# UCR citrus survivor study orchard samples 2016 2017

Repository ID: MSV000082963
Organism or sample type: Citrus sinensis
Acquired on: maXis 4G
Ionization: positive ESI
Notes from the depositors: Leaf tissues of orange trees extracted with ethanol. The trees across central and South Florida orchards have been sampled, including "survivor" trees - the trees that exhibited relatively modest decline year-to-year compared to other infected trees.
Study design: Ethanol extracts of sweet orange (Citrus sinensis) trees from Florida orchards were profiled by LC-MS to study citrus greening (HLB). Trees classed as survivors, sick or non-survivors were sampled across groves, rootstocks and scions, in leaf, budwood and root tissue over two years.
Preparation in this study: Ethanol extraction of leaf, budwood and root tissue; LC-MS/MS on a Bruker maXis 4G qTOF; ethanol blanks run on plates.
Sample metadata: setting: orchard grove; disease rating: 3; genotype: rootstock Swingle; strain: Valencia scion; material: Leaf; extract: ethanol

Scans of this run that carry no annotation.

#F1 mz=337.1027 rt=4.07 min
data = [(81.034,67),(91.052,61),(101.025,87),(128.063,41),(144.988,78),(158.052,46),(174.057,67),(175.038,54),(177.001,43),(193.038,54),(194.054,69),(207.047,63),(212.112,54),(219.021,48),(226.120,43),(227.151,39),(231.073,52),(244.190,35),(245.048,43),(245.179,48),(255.091,48),(257.075,35),(266.832,41),(271.206,37),(278.901,50),(285.119,82),(292.095,41),(295.108,65),(315.116,43),(318.167,43),(322.111,41),(327.068,50),(330.247,41),(333.771,50),(335.182,115),(337.103,999)]

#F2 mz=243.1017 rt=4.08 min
data = [(120.058,176),(128.986,261),(131.049,248),(138.034,150),(143.086,124),(145.065,170),(159.031,215),(164.210,118),(171.042,78),(172.083,222),(174.065,229),(175.037,202),(176.044,157),(177.053,189),(184.065,144),(185.066,131),(187.025,222),(187.041,248),(189.034,111),(189.057,999),(191.066,85),(198.070,144),(201.036,157),(201.057,144),(203.070,294),(212.078,261),(215.040,124),(227.063,176),(228.081,124),(229.047,300),(230.056,398),(230.126,170)]

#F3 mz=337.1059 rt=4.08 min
data = [(97.067,68),(113.097,66),(133.056,76),(133.103,66),(137.134,73),(146.102,61),(147.041,51),(149.003,68),(159.015,49),(159.056,68),(161.119,61),(169.098,51),(172.076,56),(175.012,68),(179.144,95),(183.060,83),(190.072,78),(199.027,61),(201.167,54),(203.042,83),(203.075,64),(211.150,83),(221.079,64),(238.086,73),(247.085,59),(255.087,51),(273.126,76),(286.038,61),(295.239,59),(298.017,71),(307.199,83),(312.167,61),(327.044,76),(327.112,68),(330.130,61),(337.102,999)]

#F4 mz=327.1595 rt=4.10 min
data = [(97.034,161),(119.050,134),(136.047,138),(145.047,112),(175.035,147),(188.152,89),(188.971,103),(193.129,125),(199.032,89),(209.115,94),(213.055,103),(213.163,98),(214.060,89),(225.091,174),(227.873,112),(229.049,94),(233.196,120),(239.071,415),(241.055,187),(243.107,89),(253.089,94),(255.074,116),(268.073,183),(269.065,98),(271.051,103),(272.095,85),(276.057,94),(285.113,593),(287.039,112),(293.086,116),(297.078,116),(297.110,227),(305.049,107),(312.123,94),(325.137,134),(327.162,999)]

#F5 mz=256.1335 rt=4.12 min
data = [(128.064,320),(130.075,400),(138.030,240),(139.070,293),(168.920,306),(172.079,293),(184.070,373),(187.039,333),(189.050,280),(192.020,373),(197.141,493),(198.916,306),(201.004,200),(201.057,346),(202.087,546),(203.032,346),(204.757,453),(205.060,639),(211.097,266),(213.063,293),(213.088,240),(214.116,226),(217.079,266),(224.101,573),(226.064,320),(229.051,999),(230.057,186),(234.929,466),(239.134,306),(243.060,266),(245.060,360),(252.949,346)]

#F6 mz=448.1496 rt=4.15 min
data = [(95.050,79),(98.973,58),(127.038,79),(145.105,62),(146.062,67),(158.999,82),(161.016,59),(161.097,75),(170.997,182),(177.006,191),(177.029,54),(182.998,90),(189.009,155),(201.006,101),(207.032,55),(215.081,61),(219.018,224),(224.112,65),(231.021,54),(237.025,118),(243.015,83),(261.025,97),(264.144,59),(279.037,194),(287.104,71),(306.110,59),(324.128,67),(333.128,155),(369.202,71),(387.139,97),(396.143,870),(397.154,124),(417.163,141),(426.155,999),(426.656,269),(427.162,91)]

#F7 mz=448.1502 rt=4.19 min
data = [(111.043,252),(129.052,185),(158.995,288),(169.083,100),(172.090,109),(187.095,206),(213.067,109),(219.020,119),(231.023,125),(237.028,119),(245.139,999),(246.144,128),(253.285,109),(273.063,114),(277.065,109),(279.145,103),(288.098,100),(289.047,106),(297.116,111),(305.084,119),(306.115,136),(315.119,204),(324.120,149),(325.109,109),(336.128,179),(345.131,198),(373.184,160),(391.134,100),(393.172,109),(396.144,510),(396.651,396),(426.152,421),(426.656,396),(431.230,736),(432.227,111),(441.111,106)]

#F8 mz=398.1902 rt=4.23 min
data = [(163.063,16),(168.102,16),(178.050,21),(184.039,17),(184.089,16),(190.077,16),(193.163,17),(201.035,16),(210.080,22),(219.095,20),(224.006,22),(239.093,19),(244.033,18),(262.121,17),(272.105,17),(275.123,17),(304.026,19),(305.160,16),(312.054,17),(333.895,17),(339.165,18),(342.181,16),(360.185,46),(360.684,16),(365.193,16),(366.669,29),(369.190,17),(375.188,26),(383.185,24),(384.194,29),(389.189,82),(389.691,46),(390.188,23),(391.188,19),(395.704,22),(398.188,999)]

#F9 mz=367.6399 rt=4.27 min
data = [(98.032,106),(158.995,207),(171.111,138),(177.004,305),(185.135,126),(199.115,146),(200.048,110),(211.093,114),(215.035,118),(219.068,122),(222.111,122),(223.113,150),(225.034,142),(225.069,130),(227.025,114),(255.093,130),(258.100,114),(266.204,110),(268.119,118),(288.791,150),(299.040,150),(302.940,130),(313.097,114),(316.121,122),(325.127,223),(333.184,122),(334.131,130),(337.102,122),(339.138,341),(345.079,150),(346.082,158),(346.111,235),(347.130,171),(348.119,203),(349.144,130),(355.118,999)]

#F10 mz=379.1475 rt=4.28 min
data = [(95.050,68),(98.976,268),(110.978,64),(116.987,84),(121.101,45),(157.101,41),(158.998,373),(161.061,97),(170.997,41),(177.007,492),(195.018,152),(211.144,42),(213.109,55),(219.016,62),(219.117,39),(235.094,48),(256.102,48),(281.123,40),(285.126,74),(290.109,49),(294.134,55),(299.115,50),(307.122,739),(308.113,78),(309.181,45),(316.125,773),(317.125,67),(325.130,539),(325.215,76),(326.133,40),(329.123,76),(338.120,145),(347.126,999),(351.233,63),(359.145,44),(367.231,46)]

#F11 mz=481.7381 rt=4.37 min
data = [(148.125,11),(171.082,15),(251.070,17),(261.106,11),(261.805,10),(268.798,10),(284.117,19),(289.156,22),(305.137,12),(308.095,11),(333.113,12),(338.142,10),(339.179,10),(341.194,23),(354.158,23),(355.683,17),(367.130,12),(371.674,13),(399.198,23),(404.183,10),(411.200,21),(411.701,15),(418.209,28),(424.212,10),(453.237,11),(458.728,18),(466.730,31),(467.236,13),(467.746,42),(468.246,20),(471.662,12),(472.738,85),(473.233,52),(473.738,14),(474.737,22),(481.738,999)]

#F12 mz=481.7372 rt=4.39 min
data = [(149.055,8),(217.161,7),(261.073,7),(271.093,7),(290.115,8),(304.109,8),(305.120,7),(311.137,9),(316.140,8),(319.141,7),(324.141,10),(325.137,9),(328.674,7),(333.175,12),(346.659,8),(353.157,8),(354.654,8),(361.662,8),(368.186,9),(411.197,28),(419.227,9),(424.197,8),(452.734,18),(453.236,9),(457.733,11),(458.734,20),(466.732,24),(467.236,24),(467.738,21),(468.242,18),(472.729,88),(473.233,54),(473.739,22),(474.737,17),(475.250,15),(481.737,999)]

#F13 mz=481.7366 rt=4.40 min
data = [(145.050,14),(147.046,10),(149.024,16),(187.082,13),(216.097,14),(231.113,11),(235.127,11),(236.104,10),(296.116,14),(307.672,10),(325.674,11),(356.184,11),(371.123,15),(395.184,16),(396.186,17),(403.199,18),(411.190,10),(418.218,16),(419.209,14),(424.213,21),(438.747,15),(444.747,13),(452.740,14),(453.757,10),(458.736,19),(459.237,36),(459.735,16),(466.736,54),(467.220,14),(467.735,49),(468.244,12),(472.736,80),(473.235,57),(473.733,23),(474.747,16),(481.737,999)]

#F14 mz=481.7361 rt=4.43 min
data = [(119.087,82),(121.065,130),(123.118,57),(127.036,59),(145.103,59),(165.004,57),(167.071,160),(177.064,80),(183.083,60),(185.089,99),(187.072,71),(187.158,60),(188.085,53),(189.052,60),(189.165,82),(203.063,60),(208.072,59),(215.032,57),(217.120,50),(245.094,53),(247.090,73),(260.105,66),(267.051,82),(295.759,57),(299.105,51),(311.146,60),(337.170,69),(368.179,51),(373.688,55),(379.104,57),(382.657,53),(422.221,53),(443.730,53),(468.725,51),(472.740,90),(481.738,999)]

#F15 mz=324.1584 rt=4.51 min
data = [(95.048,100),(105.034,728),(119.091,56),(121.029,63),(125.095,53),(191.023,49),(192.141,58),(201.144,83),(202.120,292),(203.123,49),(205.073,65),(210.259,49),(211.139,60),(220.133,86),(221.095,72),(231.052,65),(237.114,51),(239.075,104),(241.060,65),(243.150,60),(253.071,86),(266.056,88),(267.136,83),(280.154,139),(281.079,396),(282.117,60),(283.090,104),(290.091,70),(294.163,67),(297.096,58),(298.905,97),(300.102,49),(306.152,104),(312.073,53),(322.150,58),(324.156,999)]

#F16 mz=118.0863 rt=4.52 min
data = [(74.951,60),(118.087,999)]

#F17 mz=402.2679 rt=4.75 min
data = [(83.083,46),(119.017,79),(124.119,51),(132.093,51),(136.981,46),(137.025,999),(139.022,230),(147.127,59),(156.133,59),(161.115,51),(163.149,163),(201.079,59),(203.181,137),(205.053,68),(218.111,49),(219.148,68),(235.098,48),(240.108,64),(261.085,48),(264.062,53),(271.273,60),(288.079,46),(289.061,55),(293.129,51),(305.122,73),(313.099,46),(330.107,57),(330.890,66),(333.062,55),(352.065,55),(353.194,57),(360.653,57),(371.082,62),(374.708,59),(379.043,48),(386.181,46)]

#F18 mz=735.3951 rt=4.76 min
data = [(120.082,125),(121.099,171),(132.096,122),(155.110,133),(159.007,999),(163.020,144),(195.135,122),(207.066,160),(207.135,133),(209.083,186),(217.215,148),(256.132,122),(261.149,125),(276.295,125),(289.077,167),(294.175,160),(315.161,133),(352.088,133),(377.220,125),(379.193,775),(380.196,330),(380.654,140),(451.321,228),(451.736,140),(469.378,129),(485.324,163),(509.801,129),(525.169,125),(552.308,137),(644.646,125),(646.482,133),(653.783,144),(689.274,122),(691.821,182),(709.287,137),(732.322,186)]

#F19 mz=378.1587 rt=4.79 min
data = [(98.977,331),(107.085,134),(159.007,169),(169.016,141),(187.097,130),(192.100,134),(193.094,200),(195.013,260),(197.136,148),(199.996,179),(201.086,179),(214.091,186),(216.087,179),(220.096,200),(223.099,134),(226.071,179),(228.107,239),(229.102,999),(232.094,193),(238.103,433),(245.087,134),(250.101,281),(257.075,165),(259.105,317),(266.111,179),(271.117,436),(272.117,137),(279.174,186),(280.085,148),(280.118,714),(282.129,165),(289.119,468),(293.105,169),(301.134,373),(339.227,197),(355.138,148)]

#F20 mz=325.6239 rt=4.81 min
data = [(139.112,524),(146.096,362),(159.038,475),(169.088,312),(170.097,524),(171.076,337),(181.102,612),(182.080,350),(184.123,387),(185.069,462),(189.083,325),(192.092,575),(195.144,400),(211.062,437),(221.083,425),(228.073,487),(237.073,437),(238.996,312),(239.073,524),(250.080,362),(254.082,337),(260.097,300),(263.102,949),(265.129,487),(271.125,337),(272.315,425),(282.095,999),(283.055,300),(285.111,450),(288.048,350),(292.116,337),(293.100,425),(294.074,387),(297.114,549),(302.089,387),(315.086,350)]

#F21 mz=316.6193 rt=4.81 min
data = [(133.069,26),(145.062,44),(149.059,47),(175.040,58),(195.031,31),(195.076,30),(197.014,31),(198.092,35),(204.088,30),(207.089,77),(209.093,29),(209.134,37),(215.084,28),(216.100,32),(220.117,27),(224.091,37),(233.076,38),(243.087,53),(246.084,29),(251.093,39),(253.094,36),(259.090,27),(260.100,66),(261.086,28),(263.087,32),(268.093,35),(273.090,220),(282.094,999),(283.091,41),(284.775,34),(285.100,43),(291.099,146),(292.119,26),(294.106,126),(296.107,45),(305.112,61)]

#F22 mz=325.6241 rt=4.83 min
data = [(96.997,397),(106.038,318),(115.967,340),(116.005,261),(123.089,352),(145.072,261),(157.966,318),(168.058,534),(169.090,295),(182.073,295),(185.978,261),(191.053,261),(197.083,307),(200.067,431),(203.084,307),(205.030,284),(208.127,295),(227.078,261),(240.073,568),(241.128,307),(242.060,261),(245.040,272),(258.088,284),(259.097,295),(269.052,397),(271.099,818),(272.093,465),(282.097,511),(283.101,272),(285.110,454),(291.105,613),(292.122,329),(293.060,363),(297.106,556),(302.088,999),(302.240,500)]

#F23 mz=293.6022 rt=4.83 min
data = [(95.014,260),(97.989,83),(144.093,170),(157.107,83),(161.047,123),(161.131,146),(167.081,80),(175.076,133),(181.024,80),(185.130,83),(186.068,87),(195.088,87),(195.116,80),(197.051,77),(199.065,107),(200.079,133),(206.078,87),(211.063,117),(215.067,93),(217.039,83),(219.069,100),(239.036,80),(242.081,130),(246.143,113),(251.068,226),(254.087,103),(260.101,146),(264.090,100),(268.098,83),(270.148,83),(272.113,93),(273.097,100),(278.873,83),(282.092,999),(283.095,80),(291.096,100)]

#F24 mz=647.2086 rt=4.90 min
data = [(81.036,50),(87.104,46),(127.038,57),(129.025,57),(134.061,483),(152.074,86),(155.860,44),(159.030,74),(166.048,45),(207.069,61),(224.108,61),(230.090,65),(235.116,72),(253.138,44),(254.144,44),(264.075,65),(297.240,46),(303.111,52),(321.104,52),(337.186,65),(338.122,44),(339.051,49),(340.120,63),(346.201,53),(355.108,44),(357.217,45),(357.250,49),(365.098,44),(399.157,390),(400.156,101),(522.119,70),(544.148,49),(587.642,46),(608.344,45),(645.190,89),(647.205,999)]

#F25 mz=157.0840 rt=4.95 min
data = [(90.981,146),(106.994,157),(115.958,115),(125.005,97),(157.086,999)]

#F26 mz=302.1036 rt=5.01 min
data = [(97.062,58),(137.054,63),(159.058,45),(173.051,49),(173.097,45),(174.052,45),(183.085,50),(188.105,61),(195.058,112),(200.108,50),(201.039,101),(204.108,41),(212.910,52),(213.090,56),(223.158,43),(229.052,81),(233.053,47),(236.148,54),(237.105,45),(244.065,113),(245.112,43),(245.165,50),(257.074,79),(259.086,86),(267.168,56),(269.133,61),(271.045,43),(272.059,65),(279.291,43),(280.975,54),(285.233,49),(286.077,104),(287.081,769),(288.086,164),(290.081,49),(302.105,999)]

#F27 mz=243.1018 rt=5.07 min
data = [(128.061,78),(131.047,169),(143.085,78),(155.090,88),(158.077,39),(159.043,85),(163.031,134),(167.071,81),(168.091,67),(169.062,88),(172.050,71),(172.086,60),(188.071,102),(189.056,699),(196.057,127),(198.098,53),(201.093,64),(203.076,127),(211.077,56),(212.083,78),(215.037,78),(215.075,67),(228.040,67),(229.051,99),(229.090,117),(230.090,60),(243.105,999)]

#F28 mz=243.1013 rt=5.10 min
data = [(81.068,70),(83.048,89),(84.961,93),(128.062,93),(131.049,349),(140.949,108),(156.089,62),(158.072,93),(159.044,89),(161.059,124),(175.045,166),(175.127,128),(177.042,70),(182.040,93),(184.040,93),(184.074,93),(184.922,62),(185.061,190),(187.041,380),(189.027,163),(189.053,805),(190.056,66),(195.059,74),(200.077,89),(201.051,147),(209.050,66),(210.053,135),(213.080,85),(216.073,116),(219.986,236),(227.060,66),(232.938,116),(234.956,105),(243.104,999)]

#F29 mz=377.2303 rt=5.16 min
data = [(98.975,120),(135.117,130),(171.125,100),(180.033,160),(200.132,105),(203.134,95),(221.050,115),(232.073,180),(241.160,115),(260.911,125),(261.911,160),(273.885,125),(275.163,999),(276.166,365),(279.183,170),(281.137,105),(284.997,100),(290.971,110),(309.089,100),(320.044,115),(323.141,120),(327.905,135),(328.930,110),(329.892,115),(330.920,170),(339.189,90),(344.069,135),(346.863,85),(358.145,120),(359.140,110),(370.120,115),(372.894,105),(375.003,180),(375.105,185),(375.149,125),(377.226,704)]

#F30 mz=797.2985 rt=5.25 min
data = [(116.933,18),(171.119,13),(187.055,11),(195.020,16),(203.072,11),(219.068,12),(219.120,15),(302.104,18),(325.028,14),(350.834,11),(394.835,13),(395.040,11),(395.075,54),(395.168,999),(396.172,201),(397.175,41),(397.257,11),(398.872,14),(399.134,25),(400.154,12),(420.676,12),(425.122,149),(426.128,51),(443.920,11),(453.014,14),(492.787,15),(495.122,12),(528.182,14),(539.871,11),(560.321,17),(590.183,11),(615.980,14),(634.089,11),(654.180,11),(683.338,21),(736.752,14)]

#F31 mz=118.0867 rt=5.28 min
data = [(96.996,55),(118.087,999)]

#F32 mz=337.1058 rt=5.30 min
data = [(81.036,103),(98.976,90),(131.084,90),(147.112,84),(151.096,79),(153.059,120),(155.054,90),(159.120,171),(161.064,90),(163.146,82),(176.022,193),(181.028,87),(187.147,101),(214.100,93),(215.079,84),(217.165,84),(225.086,84),(229.108,106),(234.087,259),(250.104,87),(251.144,133),(259.093,103),(261.050,109),(264.104,155),(265.086,106),(268.115,84),(268.157,82),(273.100,253),(281.090,131),(288.124,93),(294.921,122),(304.113,215),(312.935,142),(313.935,82),(322.143,117),(337.103,999)]

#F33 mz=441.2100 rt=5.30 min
data = [(95.012,21),(123.114,19),(129.052,19),(169.085,19),(192.065,22),(207.064,19),(215.126,62),(216.116,31),(227.119,29),(237.113,30),(243.097,27),(245.137,59),(267.091,21),(267.122,103),(269.868,20),(283.002,17),(290.867,17),(302.144,17),(303.065,19),(311.252,19),(327.120,17),(330.904,21),(341.736,27),(342.076,18),(348.133,28),(359.094,24),(362.672,20),(369.120,34),(371.028,20),(373.857,26),(382.929,24),(383.165,62),(385.846,26),(401.079,20),(406.316,19),(441.207,999)]

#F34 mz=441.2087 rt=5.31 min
data = [(85.028,23),(127.036,20),(129.056,31),(157.085,34),(165.091,33),(169.088,20),(201.006,24),(211.061,39),(215.123,24),(227.089,64),(228.090,24),(237.108,45),(240.063,29),(259.097,34),(267.119,100),(293.225,22),(294.924,29),(296.896,23),(300.947,23),(301.099,27),(303.988,25),(309.028,27),(316.899,30),(329.963,22),(344.846,33),(371.845,28),(376.066,22),(383.126,24),(386.922,24),(403.213,32),(404.334,21),(414.850,31),(415.489,21),(417.162,66),(439.310,21),(441.208,999)]

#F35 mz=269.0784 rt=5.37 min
data = [(108.101,187),(155.049,229),(173.135,180),(179.047,144),(185.059,740),(186.065,217),(201.079,120),(208.049,241),(211.080,325),(212.077,126),(213.058,427),(229.090,403),(233.069,187),(235.030,156),(240.053,241),(247.060,156),(247.094,156),(249.059,229),(251.068,999),(252.074,433),(252.171,144),(257.065,301),(257.979,187),(259.077,187),(260.075,180),(263.066,144),(266.071,782),(267.050,319),(269.081,554)]

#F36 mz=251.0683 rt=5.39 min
data = [(239.100,5),(251.068,999)]

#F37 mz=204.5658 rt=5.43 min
data = [(81.068,84),(87.047,88),(95.087,101),(105.070,113),(111.045,122),(114.969,88),(128.062,118),(129.063,168),(137.987,92),(139.991,206),(142.041,147),(152.022,105),(154.029,109),(156.091,92),(160.015,357),(161.038,357),(161.097,105),(169.023,80),(170.044,353),(171.028,151),(171.079,84),(171.913,109),(172.028,407),(172.057,134),(179.046,206),(180.034,122),(184.050,227),(185.011,84),(185.056,84),(191.053,122),(192.041,999),(193.034,139),(193.060,172),(194.062,118),(199.078,134),(201.052,168)]

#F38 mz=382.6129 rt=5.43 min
data = [(121.029,21),(155.085,43),(161.038,45),(165.072,23),(168.056,18),(170.043,37),(175.041,71),(183.081,19),(187.042,35),(201.055,27),(211.075,60),(213.052,43),(214.062,21),(229.087,216),(230.088,42),(248.057,26),(257.066,195),(258.067,26),(259.067,19),(266.072,605),(267.038,18),(267.072,27),(275.075,285),(276.082,25),(285.044,122),(303.054,226),(304.058,19),(321.067,55),(340.087,25),(362.102,166),(363.096,17),(371.045,20),(371.105,999),(372.112,72),(380.110,312),(381.111,42)]

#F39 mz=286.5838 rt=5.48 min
data = [(133.042,25),(136.974,20),(155.085,41),(159.045,58),(168.057,26),(173.064,30),(175.038,67),(179.049,37),(184.086,26),(187.039,84),(201.053,35),(211.072,34),(213.058,47),(223.972,22),(229.042,19),(229.087,285),(230.096,21),(241.060,29),(241.900,22),(247.074,26),(248.061,23),(250.072,29),(257.066,326),(258.053,23),(265.988,22),(266.072,796),(266.233,23),(267.996,19),(273.017,28),(273.079,61),(275.007,46),(275.076,999),(275.912,21),(276.068,26),(278.080,58),(285.042,35)]

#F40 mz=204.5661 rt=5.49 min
data = [(81.074,131),(108.959,103),(120.091,169),(121.059,150),(133.044,103),(145.104,98),(148.000,117),(152.031,155),(158.013,150),(160.022,225),(160.054,80),(160.182,127),(161.037,999),(162.040,136),(168.088,94),(170.044,220),(172.010,70),(172.031,117),(172.054,84),(172.118,94),(173.041,178),(179.054,103),(180.049,183),(181.037,183),(182.047,352),(185.066,164),(187.008,108),(187.061,160),(191.042,117),(191.060,141),(192.040,708),(193.059,516),(199.044,94),(201.063,150),(202.100,202),(203.056,169)]
